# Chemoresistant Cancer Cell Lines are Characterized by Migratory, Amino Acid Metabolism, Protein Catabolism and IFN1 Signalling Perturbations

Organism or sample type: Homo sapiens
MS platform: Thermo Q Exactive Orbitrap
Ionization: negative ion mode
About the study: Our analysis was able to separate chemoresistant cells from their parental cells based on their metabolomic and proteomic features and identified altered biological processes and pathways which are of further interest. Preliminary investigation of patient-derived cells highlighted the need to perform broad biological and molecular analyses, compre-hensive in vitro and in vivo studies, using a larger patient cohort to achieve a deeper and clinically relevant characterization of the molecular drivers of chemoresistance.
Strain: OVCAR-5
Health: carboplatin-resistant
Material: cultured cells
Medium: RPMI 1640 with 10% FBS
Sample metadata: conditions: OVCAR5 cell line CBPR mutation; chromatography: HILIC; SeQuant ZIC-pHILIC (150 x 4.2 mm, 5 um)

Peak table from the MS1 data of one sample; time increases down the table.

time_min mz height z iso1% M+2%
15.25 165.9731 3.6e5 - - -
15.25 252.8452 3.4e5 - - -
15.26 194.0043 1.3e6 - - -
15.26 247.9472 1.2e6 - - -
15.26 506.7538 6.7e5 - - -
15.26 327.8877 6.0e5 - - -
15.26 145.0550 5.3e5 - - -
15.26 299.9686 5.1e5 - - -
15.26 375.8931 3.7e5 - - -
15.26 296.8243 3.0e5 - - -
15.26 115.0034 2.9e5 - - -
15.28 154.0119 2.5e6 - - -
15.28 211.9705 1.8e6 - - -
15.28 269.9289 1.3e6 - - -
15.28 259.9759 9.7e5 - - -
15.28 249.9442 6.4e5 - - -
15.28 193.0202 5.0e5 - - -
15.28 365.9403 4.0e5 - - -
15.28 98.9699 3.9e5 - - -
15.28 385.8069 3.8e5 - - -
15.28 672.0180 3.4e5 - - -
15.29 214.0483 2.5e6 - - -
15.29 189.0046 1.2e6 - - -
15.29 191.9855 9.3e5 - - -
15.29 518.7244 8.6e5 - - -
15.29 213.9675 6.0e5 - - -
15.29 210.9864 5.1e5 - - -
15.29 485.7951 4.9e5 - - -
15.29 317.9347 4.9e5 - - -
15.29 191.0014 4.6e5 - - -
15.29 236.0303 4.5e5 - - -
15.29 113.0355 4.0e5 - - -
15.31 153.0277 9.3e5 - - -
15.31 272.0051 8.4e5 - - -
15.31 308.8982 4.3e5 - - -
15.31 357.9272 4.0e5 - - -
15.31 180.9043 3.5e5 - - -
15.31 495.8038 3.1e5 - - -
15.32 258.9918 5.2e5 - - -
15.32 367.8801 3.8e5 - - -
